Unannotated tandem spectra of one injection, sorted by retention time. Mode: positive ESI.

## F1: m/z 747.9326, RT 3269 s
177.175 17
221.200 21
265.143 13
273.776 15
282.255 10
295.784 13
309.250 16
326.306 10
333.937 9
341.317 17
353.265 12
355.954 26
377.762 21
385.337 19
400.092 20
613.207 83
695.207 33
696.273 9
717.318 26
730.198 15
738.361 29
739.284 100

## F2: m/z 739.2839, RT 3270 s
177.196 14
265.141 16
295.783 18
333.843 17
341.267 11
353.340 13
355.843 37
385.361 17
388.393 11
405.793 11
508.844 11
509.976 13
519.047 10
537.691 19
552.568 30
613.144 100
628.954 15
663.812 10
685.966 19
695.079 33
717.060 22
723.505 22

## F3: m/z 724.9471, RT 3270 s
177.155 15
221.149 24
265.232 16
273.839 17
309.266 12
353.401 9
354.763 13
377.016 14
383.367 14
398.774 12
582.178 10
590.885 52
591.658 40
672.061 13
672.848 13
694.314 16
696.526 10
706.711 11
707.828 13
715.447 23
716.246 100
717.165 11

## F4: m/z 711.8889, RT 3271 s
177.176 12
221.142 14
229.920 12
265.254 10
273.874 10
295.817 11
313.304 12
319.986 8
341.924 20
357.268 14
363.979 14
385.973 15
407.734 7
590.912 30
591.670 31
658.953 11
659.726 15
681.031 15
693.811 9
694.700 11
703.037 100
703.744 32

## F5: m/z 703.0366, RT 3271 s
221.282 45
243.224 27
251.719 37
265.254 22
273.820 23
341.881 71
353.243 19
357.330 33
363.817 55
385.832 29
397.416 19
480.473 18
529.583 17
533.418 19
546.846 39
568.550 24
576.756 23
591.072 100
659.209 37
660.793 18
679.808 18
681.062 38

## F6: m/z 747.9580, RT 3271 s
177.115 18
221.219 23
251.837 20
265.157 16
273.795 23
295.791 18
309.314 15
341.296 19
355.988 31
377.762 16
385.374 19
399.920 16
421.752 15
612.887 44
613.796 44
695.320 29
717.594 28
730.561 16
738.089 23
739.089 100
739.733 33
740.393 20

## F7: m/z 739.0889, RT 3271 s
177.157 29
221.268 18
294.891 20
341.068 24
355.814 36
378.407 46
388.287 17
427.019 19
554.048 23
597.476 20
605.481 20
606.291 22
613.010 58
613.888 51
634.827 21
651.008 22
686.670 19
694.930 34
717.242 100
722.740 21
723.412 40
729.926 24

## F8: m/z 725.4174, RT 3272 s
221.152 13
265.260 10
273.935 12
295.943 10
309.261 9
339.343 10
353.372 7
354.774 9
377.006 9
383.134 7
399.049 10
590.897 31
591.686 33
592.708 7
672.070 11
672.753 10
694.215 12
695.016 7
707.592 16
715.247 19
716.090 100
716.833 42

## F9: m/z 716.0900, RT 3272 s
221.199 14
229.792 21
251.785 39
273.841 23
309.261 16
317.819 14
339.228 8
355.055 15
376.772 27
383.180 15
421.965 15
462.392 8
516.297 8
550.742 9
591.228 100
594.666 17
640.269 9
650.005 12
672.091 39
693.955 28
694.627 11
698.545 10

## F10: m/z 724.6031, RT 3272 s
221.130 29
265.319 25
273.744 31
282.252 12
309.332 13
353.254 17
354.693 16
377.037 25
383.265 17
398.896 18
515.729 13
560.091 13
582.211 14
590.965 81
591.673 52
672.173 23
694.419 29
696.651 13
708.344 23
715.135 33
716.109 100
717.024 22

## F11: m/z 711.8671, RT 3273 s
177.137 11
221.281 15
229.767 14
251.822 9
265.256 8
273.719 14
313.277 9
319.965 7
342.005 15
357.267 13
363.697 10
407.953 8
591.174 56
592.246 9
649.924 9
659.192 20
681.154 13
693.237 9
694.357 11
701.187 9
702.370 10
703.259 100

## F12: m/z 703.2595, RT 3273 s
221.150 21
229.770 26
251.761 15
265.303 13
272.698 15
273.775 11
317.833 19
319.871 11
326.252 12
342.399 12
353.358 16
357.401 16
361.933 13
363.871 28
385.766 16
408.032 13
590.922 100
591.629 36
621.355 11
656.656 16
659.047 22
681.174 24

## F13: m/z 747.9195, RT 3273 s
177.122 18
221.227 24
229.869 14
251.798 14
265.200 15
273.799 21
309.236 16
341.311 16
355.788 19
377.985 25
385.279 19
400.054 15
422.091 13
612.956 35
613.608 31
694.977 13
695.661 13
716.917 11
717.738 14
730.649 14
738.160 19
739.277 100

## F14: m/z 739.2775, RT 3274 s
221.200 37
251.801 20
265.234 28
273.741 28
295.743 17
341.347 36
355.970 31
377.803 61
385.341 25
399.983 26
421.908 17
531.970 22
538.225 24
597.030 27
604.202 22
613.091 100
651.742 17
695.150 43
715.861 24
717.125 47
723.520 25
729.745 23

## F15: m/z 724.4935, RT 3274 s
177.159 25
221.094 24
265.208 16
295.703 14
309.189 13
317.895 11
339.258 18
376.698 13
383.264 13
398.976 21
591.128 100
592.063 15
672.268 25
693.943 18
694.781 20
696.566 15
705.665 11
706.780 17
707.848 15
715.042 19
716.018 72
716.876 20

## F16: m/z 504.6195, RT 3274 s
133.127 7
177.219 7
221.100 10
243.172 8
249.168 12
277.331 24
355.822 7
377.688 7
384.247 15
385.204 9
400.114 8
404.790 9
409.082 48
409.752 14
414.784 48
484.934 9
487.291 7
493.160 100
494.046 37
495.742 9
497.599 9
498.842 16

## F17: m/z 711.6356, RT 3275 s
221.128 19
229.870 15
265.294 14
295.821 10
309.183 10
313.385 12
320.004 11
341.734 13
353.350 9
357.210 15
363.970 17
385.969 16
568.786 10
590.927 34
591.646 29
659.045 18
681.733 12
694.133 12
695.022 14
701.938 13
703.210 100
704.182 13

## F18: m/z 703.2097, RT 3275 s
177.188 20
221.205 44
251.786 32
265.293 28
273.705 33
282.278 30
317.937 38
319.689 41
326.328 30
341.778 29
353.400 39
361.730 19
363.773 77
370.763 22
383.751 24
397.411 19
533.210 24
590.905 100
591.567 30
656.845 27
659.110 51
681.288 70

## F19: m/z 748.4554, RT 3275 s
177.196 11
221.224 14
265.237 10
295.878 10
309.272 7
341.242 10
353.396 7
355.764 13
378.076 12
385.314 7
400.031 7
516.006 7
612.956 25
613.654 18
695.028 9
695.740 6
717.045 8
717.843 10
730.095 7
731.354 6
738.507 22
739.386 100

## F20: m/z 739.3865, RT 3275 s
221.173 14
229.829 46
265.239 24
309.270 12
317.667 21
339.875 13
341.350 12
353.273 13
355.875 35
377.758 20
378.683 15
385.369 11
388.296 13
442.722 11
547.078 13
612.976 100
613.609 23
619.316 18
620.139 14
694.882 30
717.392 29
723.580 25

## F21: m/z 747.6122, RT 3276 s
177.157 28
221.193 41
229.813 22
251.836 31
265.191 29
309.255 21
341.387 21
353.318 16
355.727 23
378.029 29
385.353 22
399.879 28
612.947 66
613.668 65
695.370 44
717.020 24
717.895 18
729.738 16
730.545 20
738.071 35
739.082 100
739.685 33

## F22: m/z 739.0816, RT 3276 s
221.118 36
251.911 11
265.299 13
295.778 20
361.319 11
382.737 21
421.012 12
442.953 30
465.936 19
471.962 12
530.695 17
538.138 17
552.604 16
584.850 12
603.327 18
605.041 25
608.481 11
613.023 100
691.756 16
716.847 43
717.804 29
723.591 30

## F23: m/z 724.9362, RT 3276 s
177.107 18
221.271 24
229.816 18
251.856 22
265.183 15
273.719 19
309.336 13
317.881 14
339.188 13
353.292 12
376.927 16
383.465 13
398.937 25
591.154 79
592.162 16
672.297 16
694.716 11
706.969 12
707.720 20
715.124 21
716.043 100
716.805 48

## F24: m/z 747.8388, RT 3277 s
177.146 12
221.227 23
251.917 16
265.250 15
273.747 21
295.855 14
309.241 12
333.990 12
341.246 18
355.777 15
377.940 24
385.350 22
399.717 22
421.742 15
613.180 74
685.968 11
695.338 22
696.318 13
717.410 15
729.980 12
738.773 100
739.760 38

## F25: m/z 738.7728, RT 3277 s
221.161 58
229.953 32
243.202 30
273.774 27
275.122 23
282.283 20
333.731 38
355.176 21
360.881 21
377.818 43
488.162 30
530.741 41
576.398 28
597.630 20
604.370 45
613.116 100
651.274 67
677.241 35
695.084 36
716.410 37
717.040 50
723.394 81

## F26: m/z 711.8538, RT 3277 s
177.067 10
221.129 14
229.759 11
265.268 12
273.858 13
309.348 9
313.374 11
341.983 17
353.263 8
357.443 11
364.034 14
385.963 11
591.156 55
659.292 18
681.255 14
692.745 9
694.093 21
696.249 7
701.291 14
702.523 22
703.327 100
704.245 9

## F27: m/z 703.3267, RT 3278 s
177.196 14
251.726 20
265.301 12
272.705 12
273.802 13
296.059 12
309.286 11
317.928 16
342.018 24
353.307 15
357.285 12
363.892 14
397.301 11
507.528 11
516.022 11
524.604 11
568.767 18
591.090 100
612.695 13
650.070 10
659.071 35
680.946 31

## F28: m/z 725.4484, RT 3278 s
177.094 9
221.134 11
265.259 10
273.882 14
295.772 9
309.223 8
353.321 6
354.903 9
376.959 14
399.188 7
442.862 6
591.152 49
591.958 8
672.185 15
694.229 11
695.242 6
696.520 6
706.750 9
707.777 12
715.231 18
716.225 100
717.280 16

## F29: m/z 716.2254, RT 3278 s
177.081 23
208.002 69
221.242 23
251.234 18
265.156 23
273.747 41
326.198 20
339.407 31
353.203 29
354.755 17
376.057 18
376.783 26
398.708 25
421.037 27
450.501 19
551.987 17
590.976 100
591.599 50
628.668 17
641.734 26
672.390 61
694.251 24

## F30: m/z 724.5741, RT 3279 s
177.116 31
221.143 37
229.752 38
265.251 29
273.828 46
295.710 27
309.207 27
339.235 27
354.769 20
355.738 18
376.984 30
399.022 26
590.934 91
591.625 100
672.208 40
694.131 25
694.943 18
707.623 40
713.502 19
714.884 18
716.055 100
716.782 28

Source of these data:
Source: Natrarchaeobius haloalkaliphilus
Acquired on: LTQ XL
Setting: hypersaline lake isolate
Material: archaeal biomass lipid extract
Title: Lipidome of archaea From Hypersaline Lakes2
